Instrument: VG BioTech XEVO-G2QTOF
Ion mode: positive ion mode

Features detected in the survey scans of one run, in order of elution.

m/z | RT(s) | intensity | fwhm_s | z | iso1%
143.959 | 595 | 1.4e2 | 7 | - | -
91.504 | 595 | 3.0e2 | 2 | - | -
147.929 | 595 | 2.0e2 | 3 | - | -
297.245 | 595 | 1.6e2 | 4 | - | -
153.127 | 595 | 1.4e2 | 7 | - | -
523.366 | 595 | 2.3e2 | 3 | - | -
176.088 | 595 | 1.8e2 | 3 | - | -
132.530 | 596 | 1.7e2 | 2 | - | -
277.208 | 596 | 1.4e2 | 3 | - | -
163.040 | 597 | 2.7e2 | 4 | - | -
171.151 | 597 | 1.5e2 | 2 | - | -
281.246 | 597 | 2.5e2 | 4 | - | -
284.908 | 597 | 1.8e2 | 6 | - | -
279.231 | 598 | 3.2e2 | 3 | - | -
130.052 | 598 | 1.7e2 | 3 | - | -
110.018 | 598 | 1.8e2 | 4 | - | -
255.236 | 598 | 2.6e2 | 4 | - | -
141.980 | 598 | 2.0e2 | 3 | - | -
149.932 | 598 | 1.9e2 | 4 | - | -
539.343 | 598 | 1.5e2 | 2 | - | -
227.204 | 598 | 1.3e2 | 3 | - | -
403.254 | 598 | 1.6e2 | 1 | - | -
135.082 | 599 | 1.8e2 | 4 | - | -
421.272 | 599 | 6.5e2 | 3 | - | -
140.993 | 599 | 3.8e2 | 1 | - | -
421.277 | 599 | 5.8e2 | 3 | 1 | 32
484.344 | 599 | 3.5e2 | 2 | - | -
195.993 | 599 | 1.6e2 | 2 | - | -
251.140 | 599 | 1.5e2 | 6 | - | -
131.532 | 600 | 2.5e2 | 4 | - | -
187.984 | 600 | 1.6e2 | 2 | - | -
160.980 | 600 | 1.4e2 | 2 | - | -
297.242 | 600 | 1.4e2 | 4 | - | -
439.285 | 600 | 2.5e2 | 4 | - | -
130.049 | 600 | 2.1e2 | 6 | - | -
281.246 | 600 | 2.0e2 | 1 | - | -
148.066 | 600 | 1.6e2 | 2 | - | -
114.016 | 601 | 1.7e2 | 2 | - | -
132.530 | 601 | 1.3e2 | 2 | - | -
163.039 | 601 | 3.6e2 | 3 | - | -
